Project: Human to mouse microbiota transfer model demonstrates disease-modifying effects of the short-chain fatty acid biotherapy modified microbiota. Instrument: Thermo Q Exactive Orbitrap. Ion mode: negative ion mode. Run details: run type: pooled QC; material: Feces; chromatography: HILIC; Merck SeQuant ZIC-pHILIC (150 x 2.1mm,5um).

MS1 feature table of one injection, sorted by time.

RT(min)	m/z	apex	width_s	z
11.97	506.8315	2.9e5	158	-
11.97	367.8814	2.6e5	86	-
11.97	378.8849	9.5e4	24	-
11.97	576.8029	6.1e4	21	-
11.97	573.7929	4.9e4	30	-
11.99	440.8599	3.3e5	158	1
11.99	353.8756	1.2e5	36	2
11.99	292.9118	1.1e5	36	-
11.99	361.8648	1.0e5	21	-
11.99	408.8541	6.8e4	33	-
11.99	515.8302	5.7e4	31	-
11.99	534.8144	4.4e4	30	-
12.00	484.8487	1.7e5	154	-
12.00	450.8418	1.3e5	38	1
12.00	492.8276	8.7e4	30	-
12.00	523.8186	7.5e4	31	-
12.00	470.8362	7.2e4	31	-
12.00	100.9978	5.5e4	6	-
12.00	598.7907	4.8e4	33	-
12.00	225.7958	4.4e4	175	-
12.02	409.8666	1.5e5	34	-
12.02	462.8455	8.4e4	25	-
12.02	243.0621	6.5e4	16	-
12.02	337.3893	5.9e4	30	-
12.02	640.7771	5.2e4	34	-
12.02	375.8683	5.2e4	31	-
12.02	712.7419	4.5e4	121	-
12.02	182.9230	4.5e4	42	-
12.02	398.3600	4.4e4	29	-
12.04	311.8913	2.1e5	42	-
12.04	628.7691	5.4e4	51	-
12.04	662.7658	4.3e4	20	-
12.05	389.8712	1.7e5	38	2
12.05	100.9894	9.6e4	6	-
12.05	526.8306	4.4e4	38	-
12.05	216.0987	4.4e4	32	-
12.05	88.0402	4.3e4	176	-
12.07	175.0722	2.6e5	20	-
12.08	348.3872	5.3e4	43	-
12.10	211.0835	3.3e5	15	-
12.10	545.8096	6.7e4	26	-
12.10	100.9924	6.3e4	38	-
12.12	106.0409	1.2e5	7	-
12.12	254.0670	5.2e4	30	-
12.12	378.8724	4.6e4	23	-
12.13	145.9785	7.2e4	173	-
12.15	98.9667	2.3e5	92	-
12.18	551.9273	5.3e4	13	-
12.18	591.9194	4.6e4	11	-
12.19	276.1087	1.0e5	17	-
12.19	445.9639	8.3e4	14	-
12.19	233.0656	5.0e4	21	-
12.21	379.9923	7.8e4	12	-
12.21	212.0541	7.0e4	15	-
12.21	529.9398	4.7e4	9	-
12.23	168.0644	5.4e4	15	-
12.24	339.9998	1.0e5	15	-
12.26	632.1719	1.1e5	154	-
12.26	485.9565	5.5e4	13	-
12.29	359.1568	1.1e5	14	-
12.31	251.1148	1.1e5	12	-
12.31	646.7716	5.1e4	46	-
12.32	145.0617	1.6e5	15	-
12.32	149.0454	1.4e5	13	-
12.32	96.9881	6.8e4	168	-
12.34	267.1326	5.3e4	11	-
12.34	139.0399	4.7e4	17	-
12.35	224.0563	9.0e4	14	-
12.35	116.0624	5.7e4	6	-
12.35	406.4194	5.0e4	13	-
12.35	842.7177	4.6e4	53	-
12.37	590.8042	8.3e4	89	-
12.37	174.0620	5.3e4	7	-
12.37	201.0493	5.0e4	14	-
12.37	539.9275	4.5e4	15	-
12.38	205.0827	3.0e5	21	-
12.38	245.1140	2.2e5	16	-
12.38	118.9516	4.9e4	122	-
12.38	517.9332	4.8e4	13	-
12.38	414.4072	4.8e4	13	-
12.38	451.9619	4.7e4	14	-
12.38	385.9902	4.7e4	13	-
12.40	255.1326	1.5e5	11	-
12.40	540.8069	7.4e4	152	-
12.40	100.9782	6.1e4	15	-
12.40	174.0301	6.1e4	14	-
12.42	105.0192	2.1e5	15	-
12.42	200.0539	1.4e5	17	-
12.42	156.0639	1.4e5	16	-
12.43	524.8308	9.0e4	108	-
12.43	116.0647	5.3e4	8	-
12.45	378.0971	3.0e5	13	1
12.46	89.0243	3.3e5	14	-
12.46	177.0403	2.9e5	24	-
12.46	188.5450	1.1e5	11	-
12.46	630.7912	5.0e4	45	-
12.46	144.9708	4.8e4	36	-
12.48	470.8362	7.3e4	12	-
12.48	696.7665	4.9e4	68	-
12.48	335.8993	4.6e4	117	-
